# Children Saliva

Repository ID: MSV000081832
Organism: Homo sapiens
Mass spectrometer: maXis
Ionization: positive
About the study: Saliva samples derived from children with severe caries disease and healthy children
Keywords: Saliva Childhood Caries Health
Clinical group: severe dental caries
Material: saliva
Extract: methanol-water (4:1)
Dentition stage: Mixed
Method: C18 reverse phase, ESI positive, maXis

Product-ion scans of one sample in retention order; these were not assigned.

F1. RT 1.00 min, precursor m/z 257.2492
|| m/z || Relative intensity ||
|| 133.9148 || 41 ||
|| 175.9531 || 26 ||
|| 221.1626 || 19 ||
|| 237.1318 || 31 ||
|| 241.2126 || 40 ||
|| 257.2510 || 100 ||

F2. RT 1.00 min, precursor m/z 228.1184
|| m/z || Relative intensity ||
|| 114.9691 || 16 ||
|| 128.9500 || 33 ||
|| 135.9471 || 29 ||
|| 163.9571 || 5 ||
|| 186.9615 || 100 ||
|| 204.9633 || 34 ||

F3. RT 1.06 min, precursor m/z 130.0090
|| m/z || Relative intensity ||
|| 89.5039 || 47 ||
|| 99.5127 || 100 ||

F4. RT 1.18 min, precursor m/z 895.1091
|| m/z || Relative intensity ||
|| 225.9256 || 13 ||
|| 462.8714 || 20 ||
|| 464.8295 || 11 ||
|| 533.8002 || 20 ||
|| 592.7463 || 27 ||
|| 650.1896 || 19 ||
|| 657.7834 || 21 ||
|| 675.9393 || 11 ||
|| 675.9766 || 15 ||
|| 683.7468 || 18 ||
|| 706.0580 || 17 ||
|| 745.5334 || 7 ||
|| 761.8998 || 18 ||
|| 768.2739 || 16 ||
|| 808.0027 || 100 ||
|| 808.9718 || 6 ||
|| 812.1074 || 12 ||
|| 850.0486 || 65 ||
|| 851.0308 || 18 ||
|| 851.0759 || 10 ||
|| 852.0378 || 5 ||
|| 856.9377 || 14 ||
|| 892.9418 || 11 ||

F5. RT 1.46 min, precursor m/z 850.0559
|| m/z || Relative intensity ||
|| 228.1161 || 8 ||
|| 236.8175 || 7 ||
|| 391.9695 || 8 ||
|| 392.8258 || 8 ||
|| 442.9886 || 9 ||
|| 462.0817 || 7 ||
|| 543.9395 || 6 ||
|| 583.9715 || 9 ||
|| 659.7549 || 7 ||
|| 676.9917 || 7 ||
|| 680.6726 || 5 ||
|| 777.2676 || 6 ||
|| 808.0056 || 100 ||
|| 808.9506 || 5 ||
|| 809.0025 || 19 ||
|| 809.9786 || 4 ||
|| 810.0131 || 5 ||
|| 810.9783 || 5 ||

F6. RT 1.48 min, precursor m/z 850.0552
|| m/z || Relative intensity ||
|| 80.9460 || 12 ||
|| 228.1161 || 9 ||
|| 318.9254 || 6 ||
|| 388.9829 || 9 ||
|| 441.9821 || 8 ||
|| 462.0031 || 7 ||
|| 521.8415 || 6 ||
|| 543.3141 || 10 ||
|| 550.7060 || 7 ||
|| 564.9686 || 8 ||
|| 583.9661 || 7 ||
|| 629.8245 || 12 ||
|| 630.1583 || 8 ||
|| 667.5751 || 7 ||
|| 676.0054 || 10 ||
|| 676.9824 || 7 ||
|| 683.7105 || 11 ||
|| 760.6539 || 5 ||
|| 796.9225 || 7 ||
|| 807.9159 || 8 ||
|| 807.9946 || 100 ||
|| 808.9922 || 12 ||
|| 809.9615 || 6 ||
|| 810.0410 || 11 ||
|| 811.0065 || 8 ||

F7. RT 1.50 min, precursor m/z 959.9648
|| m/z || Relative intensity ||
|| 319.9350 || 19 ||
|| 378.2866 || 10 ||
|| 427.1416 || 15 ||
|| 521.9553 || 8 ||
|| 591.6483 || 5 ||
|| 605.1444 || 14 ||
|| 644.0443 || 16 ||
|| 675.8873 || 12 ||
|| 689.6044 || 10 ||
|| 805.9546 || 16 ||
|| 825.9754 || 15 ||
|| 859.8280 || 14 ||
|| 921.9955 || 26 ||
|| 922.9169 || 13 ||
|| 927.1069 || 10 ||
|| 959.9662 || 100 ||

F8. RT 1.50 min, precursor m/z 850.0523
|| m/z || Relative intensity ||
|| 267.0095 || 12 ||
|| 321.9255 || 7 ||
|| 328.9561 || 9 ||
|| 351.7778 || 11 ||
|| 399.6976 || 8 ||
|| 411.9323 || 7 ||
|| 462.0235 || 4 ||
|| 544.0961 || 16 ||
|| 588.2057 || 6 ||
|| 621.8735 || 14 ||
|| 667.7996 || 11 ||
|| 675.9827 || 5 ||
|| 676.9797 || 9 ||
|| 695.9842 || 11 ||
|| 724.9324 || 8 ||
|| 789.0131 || 6 ||
|| 807.9950 || 100 ||
|| 809.0034 || 24 ||
|| 850.0464 || 47 ||

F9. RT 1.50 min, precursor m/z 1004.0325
|| m/z || Relative intensity ||
|| 545.7639 || 14 ||
|| 754.6506 || 9 ||
|| 789.9881 || 8 ||
|| 825.8414 || 6 ||
|| 928.7047 || 10 ||
|| 943.9948 || 100 ||
|| 944.9945 || 19 ||
|| 984.9700 || 9 ||

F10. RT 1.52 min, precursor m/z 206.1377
|| m/z || Relative intensity ||
|| 152.9973 || 19 ||
|| 170.1208 || 26 ||
|| 188.1272 || 16 ||
|| 206.1415 || 100 ||

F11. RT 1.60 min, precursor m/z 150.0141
|| m/z || Relative intensity ||
|| 88.0115 || 23 ||
|| 91.0545 || 36 ||
|| 113.9858 || 33 ||
|| 132.0005 || 100 ||
|| 132.9468 || 5 ||
|| 150.0152 || 61 ||

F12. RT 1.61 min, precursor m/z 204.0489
|| m/z || Relative intensity ||
|| 76.0745 || 19 ||
|| 103.0787 || 15 ||
|| 104.0600 || 20 ||
|| 159.9675 || 15 ||
|| 167.0055 || 12 ||
|| 168.0829 || 16 ||
|| 181.0631 || 12 ||
|| 185.9684 || 12 ||
|| 186.9565 || 43 ||
|| 187.0224 || 53 ||
|| 188.0241 || 13 ||
|| 204.0514 || 100 ||

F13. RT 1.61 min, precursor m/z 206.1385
|| m/z || Relative intensity ||
|| 104.0635 || 11 ||
|| 105.9321 || 8 ||
|| 179.0007 || 13 ||
|| 186.9572 || 23 ||
|| 189.0173 || 23 ||
|| 206.1360 || 100 ||

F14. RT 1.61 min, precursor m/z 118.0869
|| m/z || Relative intensity ||
|| 99.0113 || 21 ||
|| 99.0843 || 15 ||
|| 118.0869 || 100 ||

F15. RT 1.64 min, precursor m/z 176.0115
|| m/z || Relative intensity ||
|| 106.9926 || 13 ||
|| 114.9732 || 9 ||
|| 116.9738 || 18 ||
|| 130.0056 || 17 ||
|| 158.0025 || 100 ||
|| 158.0261 || 15 ||
|| 158.9577 || 9 ||
|| 161.0713 || 14 ||

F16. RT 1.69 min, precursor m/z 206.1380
|| m/z || Relative intensity ||
|| 90.9475 || 9 ||
|| 95.0496 || 9 ||
|| 145.9288 || 7 ||
|| 170.1100 || 2 ||
|| 186.8144 || 7 ||
|| 186.9535 || 10 ||
|| 206.1404 || 100 ||

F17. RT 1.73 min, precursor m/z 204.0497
|| m/z || Relative intensity ||
|| 103.0554 || 6 ||
|| 104.0612 || 20 ||
|| 110.0664 || 10 ||
|| 129.0910 || 5 ||
|| 158.0019 || 8 ||
|| 158.1205 || 11 ||
|| 163.9559 || 12 ||
|| 166.9561 || 10 ||
|| 174.9807 || 7 ||
|| 186.1124 || 28 ||
|| 186.9540 || 8 ||
|| 187.0197 || 32 ||
|| 187.9509 || 4 ||
|| 188.0210 || 7 ||
|| 204.0469 || 100 ||

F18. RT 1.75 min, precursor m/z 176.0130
|| m/z || Relative intensity ||
|| 106.9924 || 96 ||
|| 116.9711 || 5 ||
|| 117.0360 || 26 ||
|| 125.0028 || 26 ||
|| 130.0878 || 24 ||
|| 133.9221 || 13 ||
|| 141.9280 || 12 ||
|| 142.9783 || 33 ||
|| 151.9543 || 25 ||
|| 157.1214 || 23 ||
|| 158.0040 || 100 ||
|| 158.0642 || 36 ||
|| 158.9612 || 59 ||
|| 159.0904 || 28 ||
|| 168.9712 || 27 ||
|| 176.0139 || 72 ||

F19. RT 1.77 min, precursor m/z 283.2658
|| m/z || Relative intensity ||
|| 113.1306 || 26 ||
|| 140.1162 || 28 ||
|| 218.1002 || 5 ||
|| 225.0647 || 29 ||
|| 240.1632 || 36 ||
|| 265.2581 || 19 ||
|| 283.2616 || 100 ||

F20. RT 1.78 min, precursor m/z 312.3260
|| m/z || Relative intensity ||
|| 82.0239 || 33 ||
|| 85.1042 || 100 ||
|| 98.0885 || 9 ||
|| 99.1164 || 56 ||
|| 113.1226 || 21 ||
|| 127.1528 || 32 ||
|| 146.8159 || 13 ||
|| 224.9382 || 13 ||
|| 232.0119 || 18 ||
|| 248.8992 || 52 ||
|| 258.9933 || 29 ||
|| 268.2998 || 5 ||
|| 276.2734 || 32 ||
|| 292.9423 || 28 ||
|| 294.1366 || 21 ||
|| 295.2512 || 31 ||
|| 296.0276 || 24 ||
|| 306.0884 || 22 ||
|| 310.2834 || 19 ||

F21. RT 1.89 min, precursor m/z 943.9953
|| m/z || Relative intensity ||
|| 173.0679 || 6 ||
|| 370.8578 || 13 ||
|| 646.0192 || 12 ||
|| 687.7405 || 4 ||
|| 721.6358 || 9 ||
|| 789.6887 || 6 ||
|| 805.8123 || 10 ||
|| 837.0557 || 12 ||
|| 847.8259 || 5 ||
|| 857.1664 || 10 ||
|| 908.0164 || 8 ||
|| 943.9846 || 100 ||

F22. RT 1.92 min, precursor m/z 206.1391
|| m/z || Relative intensity ||
|| 114.0841 || 13 ||
|| 159.9653 || 5 ||
|| 184.9217 || 10 ||
|| 188.0268 || 26 ||
|| 189.0166 || 8 ||
|| 206.1356 || 100 ||

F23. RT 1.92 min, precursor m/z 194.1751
|| m/z || Relative intensity ||
|| 125.9710 || 72 ||
|| 136.8792 || 12 ||
|| 146.9696 || 60 ||
|| 146.9936 || 58 ||
|| 148.0979 || 100 ||
|| 176.0714 || 57 ||
|| 180.1387 || 19 ||

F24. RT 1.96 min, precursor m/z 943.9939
|| m/z || Relative intensity ||
|| 198.1098 || 18 ||
|| 374.8106 || 8 ||
|| 398.9602 || 9 ||
|| 494.0032 || 11 ||
|| 595.9247 || 9 ||
|| 619.4494 || 10 ||
|| 636.7253 || 12 ||
|| 793.0903 || 4 ||
|| 793.9277 || 10 ||
|| 902.8808 || 6 ||
|| 921.9990 || 8 ||
|| 931.4692 || 2 ||
|| 943.9866 || 100 ||

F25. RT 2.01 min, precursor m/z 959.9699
|| m/z || Relative intensity ||
|| 208.0902 || 24 ||
|| 250.8802 || 19 ||
|| 432.8000 || 18 ||
|| 456.1358 || 17 ||
|| 611.7522 || 18 ||
|| 634.7524 || 18 ||
|| 663.4948 || 15 ||
|| 678.9775 || 16 ||
|| 795.9051 || 22 ||
|| 824.1649 || 26 ||
|| 867.5233 || 4 ||
|| 877.9265 || 20 ||
|| 881.9054 || 14 ||
|| 906.7573 || 13 ||
|| 922.0471 || 13 ||
|| 957.9996 || 23 ||
|| 959.9738 || 100 ||

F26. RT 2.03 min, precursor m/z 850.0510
|| m/z || Relative intensity ||
|| 228.1210 || 14 ||
|| 238.9756 || 7 ||
|| 256.1162 || 10 ||
|| 267.9936 || 20 ||
|| 337.9551 || 12 ||
|| 367.8083 || 11 ||
|| 391.9727 || 15 ||
|| 490.8609 || 12 ||
|| 496.9597 || 24 ||
|| 520.9973 || 10 ||
|| 543.9536 || 15 ||
|| 561.8661 || 10 ||
|| 563.9588 || 20 ||
|| 565.8274 || 6 ||
|| 608.8846 || 17 ||
|| 675.9684 || 21 ||
|| 693.5759 || 10 ||
|| 761.0469 || 9 ||
|| 761.8794 || 9 ||
|| 767.7717 || 11 ||
|| 772.8104 || 12 ||
|| 789.7825 || 10 ||
|| 808.0040 || 100 ||
|| 808.0862 || 9 ||
|| 808.3478 || 12 ||
|| 808.9893 || 17 ||
|| 827.6177 || 12 ||
|| 850.0429 || 43 ||

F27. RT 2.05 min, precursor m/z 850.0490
|| m/z || Relative intensity ||
|| 236.0164 || 11 ||
|| 236.9701 || 7 ||
|| 281.9353 || 7 ||
|| 299.9309 || 22 ||
|| 339.8976 || 12 ||
|| 343.9756 || 6 ||
|| 344.0234 || 7 ||
|| 451.9547 || 10 ||
|| 485.0000 || 6 ||
|| 563.9694 || 7 ||
|| 576.7136 || 7 ||
|| 637.1139 || 12 ||
|| 675.9833 || 9 ||
|| 731.9187 || 7 ||
|| 807.9952 || 100 ||
|| 808.1241 || 6 ||
|| 808.2358 || 9 ||
|| 809.0009 || 20 ||

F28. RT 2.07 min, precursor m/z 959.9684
|| m/z || Relative intensity ||
|| 278.0095 || 31 ||
|| 321.9252 || 19 ||
|| 447.8996 || 15 ||
|| 453.6902 || 30 ||
|| 545.6257 || 19 ||
|| 601.7958 || 24 ||
|| 613.7197 || 17 ||
|| 622.0384 || 5 ||
|| 683.7570 || 17 ||
|| 926.8407 || 4 ||
|| 957.9910 || 14 ||
|| 959.9669 || 100 ||

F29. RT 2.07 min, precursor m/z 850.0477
|| m/z || Relative intensity ||
|| 193.0668 || 14 ||
|| 228.1185 || 15 ||
|| 228.9217 || 22 ||
|| 299.9153 || 15 ||
|| 318.9157 || 10 ||
|| 324.8893 || 13 ||
|| 359.9412 || 11 ||
|| 389.0906 || 13 ||
|| 452.9365 || 13 ||
|| 453.2971 || 13 ||
|| 505.6011 || 12 ||
|| 543.9589 || 12 ||
|| 548.3148 || 14 ||
|| 549.6852 || 13 ||
|| 550.5175 || 13 ||
|| 564.7516 || 8 ||
|| 573.3516 || 12 ||
|| 588.8962 || 14 ||
|| 635.9521 || 9 ||
|| 675.9799 || 14 ||
|| 677.8286 || 10 ||
|| 690.0222 || 13 ||
|| 696.0013 || 8 ||
|| 724.9809 || 13 ||
|| 746.7834 || 8 ||
|| 808.0015 || 100 ||
|| 809.0320 || 18 ||
|| 850.0449 || 57 ||

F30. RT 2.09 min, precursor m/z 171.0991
|| m/z || Relative intensity ||
|| 88.9054 || 10 ||
|| 130.0079 || 12 ||
|| 131.0047 || 14 ||
|| 147.9419 || 6 ||
|| 148.0185 || 10 ||
|| 149.0252 || 7 ||
|| 171.1021 || 100 ||
